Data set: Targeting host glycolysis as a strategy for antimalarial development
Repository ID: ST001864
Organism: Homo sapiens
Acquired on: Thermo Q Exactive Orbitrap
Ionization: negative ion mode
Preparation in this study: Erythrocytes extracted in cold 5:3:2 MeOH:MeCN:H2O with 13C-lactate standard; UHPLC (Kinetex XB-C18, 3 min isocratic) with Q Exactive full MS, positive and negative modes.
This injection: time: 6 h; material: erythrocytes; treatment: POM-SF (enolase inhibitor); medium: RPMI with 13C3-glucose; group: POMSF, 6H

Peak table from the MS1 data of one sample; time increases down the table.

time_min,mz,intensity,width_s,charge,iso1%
0.06,163.050,6.0e3,6,-,-
0.08,90.922,7.8e3,7,-,-
0.10,124.002,7.3e3,9,-,-
0.14,63.991,6.1e3,13,-,-
0.14,130.057,5.6e3,5,-,-
0.16,213.149,7.5e3,6,-,-
0.16,69.009,6.2e3,12,-,-
0.17,61.988,7.1e3,5,-,-
0.18,237.978,7.2e3,6,-,-
0.18,172.957,6.7e3,6,-,-
0.18,80.000,6.1e3,10,-,-
0.18,201.112,5.7e3,5,-,-
0.20,149.023,7.6e3,8,-,-
0.20,173.055,6.6e3,4,-,-
0.20,125.023,6.4e3,8,-,-
0.21,178.043,8.1e3,13,-,-
0.21,240.081,7.8e3,7,-,-
0.21,260.103,5.7e3,9,-,-
0.22,164.034,6.2e3,5,-,-
0.23,159.101,8.2e3,58,-,-
0.23,76.002,7.0e3,5,-,-
0.23,61.988,6.3e3,5,-,-
0.23,185.056,6.3e3,10,-,-
0.25,163.078,5.6e3,11,-,-
0.27,225.087,8.4e3,8,-,-
0.27,162.099,7.9e3,16,-,-
0.31,190.985,8.2e3,28,-,-
0.31,218.958,7.8e3,14,-,-
0.31,113.053,7.4e3,54,-,-
0.31,157.010,6.4e3,10,-,-
0.31,107.925,6.1e3,14,-,-
0.31,183.040,5.4e3,11,-,-
0.33,250.144,8.2e3,12,-,-
0.33,143.020,7.8e3,26,-,-
0.33,108.027,7.6e3,7,-,-
0.33,205.072,7.0e3,7,-,-
0.33,115.021,6.4e3,10,-,-
0.34,129.065,7.9e3,46,-,-
0.34,197.092,7.7e3,18,-,-
0.34,217.853,6.5e3,6,-,-
0.34,74.031,6.1e3,13,-,-
0.34,61.988,5.9e3,4,-,-
0.35,240.081,7.7e3,6,-,-
0.37,101.005,6.6e3,9,-,-
0.38,86.000,5.9e3,10,-,-
0.39,180.049,5.6e3,6,-,-
0.41,428.873,6.8e3,6,-,-
0.41,173.055,6.4e3,8,-,-
0.41,434.265,5.7e3,10,-,-
0.43,184.035,6.5e3,5,-,-
0.45,138.037,7.4e3,9,-,-
0.45,69.009,7.4e3,27,-,-
0.45,151.061,7.2e3,17,-,-
0.45,108.055,6.8e3,10,-,-
0.46,186.051,7.3e3,31,-,-
0.47,101.005,7.8e3,6,-,-
0.47,143.008,7.7e3,19,-,-
0.47,172.957,7.1e3,13,-,-
0.47,121.050,6.7e3,12,-,-
0.49,180.077,8.4e3,13,-,-
0.49,73.039,6.7e3,25,-,-
0.50,264.160,5.7e3,15,-,-
0.51,176.933,6.1e3,19,-,-
0.53,61.988,6.7e3,10,-,-
0.53,193.061,6.3e3,6,-,-
0.53,434.265,5.8e3,4,-,-
0.54,118.049,7.5e3,13,-,-
0.54,167.056,6.9e3,33,-,-
0.54,148.039,6.7e3,13,-,-
0.54,201.112,5.6e3,6,-,-
0.55,209.056,7.0e3,23,-,-
0.55,137.053,6.8e3,21,-,-
0.55,123.044,6.7e3,34,-,-
0.55,198.051,6.4e3,12,-,-
0.57,151.013,6.4e3,10,-,-
0.57,219.098,6.2e3,10,-,-
0.58,318.974,8.2e3,32,-,-
0.59,142.013,7.6e3,6,-,-
0.59,191.073,6.2e3,9,-,-
0.59,164.070,5.6e3,6,-,-
0.60,175.961,7.0e3,8,-,-
0.62,106.917,7.4e3,33,-,-
0.62,195.076,6.8e3,9,-,-
0.62,88.010,5.8e3,8,-,-
0.63,143.081,5.3e3,8,-,-
0.64,123.038,6.1e3,13,-,-
0.66,127.997,8.5e3,44,-,-
0.66,88.047,8.1e3,26,-,-
0.66,180.058,7.7e3,17,-,-
0.66,178.043,7.6e3,12,-,-
0.66,111.007,7.4e3,21,-,-
0.66,219.006,6.7e3,7,-,-
0.66,125.023,5.6e3,7,-,-
0.66,198.051,5.5e3,5,-,-
0.67,197.092,6.7e3,8,-,-
0.68,235.961,7.5e3,16,-,-
0.70,175.995,7.3e3,36,-,-
0.71,138.037,6.8e3,17,-,-
0.72,211.133,7.6e3,55,-,-
0.72,434.265,7.0e3,13,-,-
